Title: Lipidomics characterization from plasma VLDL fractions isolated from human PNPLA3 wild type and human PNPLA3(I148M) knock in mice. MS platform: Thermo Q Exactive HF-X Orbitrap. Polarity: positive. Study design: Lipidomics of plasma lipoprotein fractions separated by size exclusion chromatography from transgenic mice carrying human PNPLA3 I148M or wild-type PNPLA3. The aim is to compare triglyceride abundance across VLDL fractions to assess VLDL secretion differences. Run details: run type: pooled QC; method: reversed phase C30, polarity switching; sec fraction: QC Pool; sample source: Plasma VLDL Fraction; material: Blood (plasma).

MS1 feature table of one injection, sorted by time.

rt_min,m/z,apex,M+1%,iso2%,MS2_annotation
0.84,241.083,2.3e6,9,2,
0.85,226.084,1.4e6,-,-,
0.88,217.104,8.0e6,9,1,
0.88,244.034,4.3e6,8,1,
0.88,203.008,4.2e6,6,1,
0.88,261.130,1.8e6,11,-,
0.88,226.951,1.3e6,-,-,
0.93,215.125,1.1e7,10,1,
0.95,273.167,9.6e6,14,2,
0.96,229.141,5.8e6,11,-,
0.96,257.135,4.2e6,12,-,
0.96,233.078,1.5e6,13,-,
0.96,331.208,4.2e6,16,-,
0.99,389.250,2.1e6,19,3,
0.99,287.182,1.7e6,12,-,
1.00,299.110,1.4e7,-,-,
1.03,300.113,2.0e6,14,-,
1.04,207.159,1.6e6,-,-,C10H23O4+
1.07,500.378,2.3e6,27,7,
1.07,322.185,1.8e6,13,-,
1.07,309.226,1.4e6,-,-,C15H33O6+
1.07,224.185,1.2e6,11,-,
1.07,251.185,1.9e6,-,-,
1.11,558.420,1.8e6,32,-,C27H56O10 [M+NH4]+
1.11,384.295,1.6e6,-,-,
1.11,277.128,2.2e6,-,-,Triethyl citrate; C12H20O7 [M+H]+
1.11,294.154,1.6e6,-,-,
1.11,228.195,1.4e6,-,-,C13H26NO2+
1.13,442.337,2.2e6,-,-,
1.14,261.109,5.8e6,14,-,
1.14,340.269,1.2e6,14,8,
1.15,616.462,1.5e6,38,9,
1.16,398.311,1.2e6,20,-,
1.18,337.104,1.1e7,19,2,
1.18,317.135,1.8e6,19,-,
1.18,332.149,1.4e6,-,-,C18H22NO5+
1.19,313.097,5.2e6,21,2,
1.19,456.352,1.3e6,-,-,
1.23,225.196,1.1e6,16,-,
1.23,368.300,1.2e6,19,-,
1.39,306.263,1.9e6,17,3,C16H36NO4+
1.47,365.135,1.0e7,22,3,
1.48,388.211,1.8e6,27,4,
1.49,360.180,2.2e6,22,-,
1.49,343.153,1.5e6,24,-,
1.57,267.172,3.3e6,14,-,
1.66,301.141,2.5e6,18,-,
1.67,279.159,2.4e6,18,2,
1.73,411.093,1.6e6,34,-,
1.90,568.339,2.2e6,34,7,LPC 22:6; C30H50NO7P [M+H]+
1.92,425.214,1.1e6,23,4,
1.98,544.339,3.5e6,32,6,LPC 20:4; C28H50NO7P [M+H]+
2.07,520.339,8.3e6,30,6,LPC 18:2; C26H50NO7P [M+H]+
2.43,501.086,2.5e6,-,-,C23H21F3KN2O3S+
2.44,485.112,1.5e7,42,26,
2.44,480.156,1.0e7,40,25,
2.44,463.130,6.7e6,40,25,
2.44,371.101,6.5e6,30,19,
2.44,297.082,5.5e6,-,-,
2.44,223.063,4.5e6,-,-,
2.44,445.119,2.4e6,41,25,
2.45,494.172,2.5e6,42,28,
2.46,508.188,2.9e6,43,28,
2.46,341.108,2.8e6,22,12,
2.50,244.206,4.9e6,19,2,
2.61,496.339,5.1e7,27,5,LPC 16:0; C24H50NO7P [M+H]+
2.76,529.398,2.8e7,29,5,
2.76,522.355,8.3e6,29,6,LPC 18:1; C26H52NO7P [M+H]+
2.76,528.392,1.9e6,-,-,
2.78,464.357,1.1e6,-,-,
2.84,487.352,1.7e6,29,5,
3.23,636.422,1.2e6,37,-,C32H63NO9P+
3.52,583.184,1.4e6,-,-,
3.53,374.098,1.5e6,-,-,
3.53,538.149,1.4e6,-,-,
3.53,417.123,1.2e6,-,-,
3.54,568.191,1.0e7,46,-,
3.54,583.207,5.3e6,-,-,
3.54,581.186,4.8e6,-,-,
3.54,584.205,3.6e6,-,-,
3.54,576.105,2.2e6,-,-,
3.54,571.189,1.2e6,-,-,
3.54,519.138,2.1e6,48,30,
3.56,570.189,3.3e6,-,-,
3.57,554.175,6.2e7,52,34,
3.57,371.101,3.9e7,31,17,
3.57,559.130,2.5e7,49,33,
3.57,582.207,1.0e7,-,-,
3.57,415.127,6.7e6,32,-,
3.57,355.069,6.3e6,26,18,
3.57,223.063,5.8e6,-,-,
3.57,575.104,4.4e6,-,-,
3.57,537.149,3.1e6,-,-,
3.57,445.119,2.1e6,38,-,
3.57,341.108,1.9e6,-,-,
3.57,577.102,1.8e6,35,-,
3.57,297.082,1.7e6,-,-,
3.57,582.186,1.5e6,-,-,
3.57,585.205,1.3e6,-,-,
3.58,373.080,1.3e6,32,-,
